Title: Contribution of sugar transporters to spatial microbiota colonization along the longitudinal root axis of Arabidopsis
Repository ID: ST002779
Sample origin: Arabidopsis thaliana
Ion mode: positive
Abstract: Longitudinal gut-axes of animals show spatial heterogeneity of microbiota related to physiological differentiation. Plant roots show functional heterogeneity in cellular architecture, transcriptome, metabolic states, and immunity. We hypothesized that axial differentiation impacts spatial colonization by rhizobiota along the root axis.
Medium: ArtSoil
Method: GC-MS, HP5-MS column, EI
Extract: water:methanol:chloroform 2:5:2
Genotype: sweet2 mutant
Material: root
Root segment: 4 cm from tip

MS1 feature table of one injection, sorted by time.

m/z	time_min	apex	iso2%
243.0	20.11	1.6e3	-
271.0	20.11	1.5e3	-
116.0	20.11	1.5e3	-
319.0	20.11	1.5e3	-
149.9	20.11	1.4e3	-
367.3	20.11	1.2e3	-
333.1	20.11	1.1e3	-
205.1	20.11	4.4e3	-
185.1	20.11	3.9e3	14
157.0	20.11	2.6e3	-
206.1	20.11	2.3e3	-
219.1	20.11	2.2e3	-
109.0	20.11	1.8e3	-
130.0	20.11	1.5e3	-
362.1	20.11	1.5e3	-
230.0	20.11	1.1e3	-
421.1	20.11	2.2e3	28
386.3	20.11	1.4e3	-
296.1	20.12	1.4e3	-
115.0	20.14	1.2e3	-
295.0	20.33	1.4e3	-
221.0	20.33	2.7e3	-
331.1	20.34	1.2e3	-
361.1	20.51	1.7e3	-
242.0	20.51	1.6e3	-
314.0	20.52	1.4e3	-
451.1	20.53	2.4e3	-
452.0	20.53	1.2e3	-
156.0	20.54	1.4e3	-
389.0	20.54	1.4e3	-
372.9	20.54	1.1e3	-
158.1	20.57	1.6e3	-
112.1	20.57	8.4e3	-
70.1	20.57	7.9e3	-
71.1	20.57	7.8e3	-
83.1	20.57	5.2e3	-
113.1	20.57	4.1e3	-
98.1	20.57	3.2e3	-
139.1	20.57	2.2e3	-
203.1	20.57	2.1e3	-
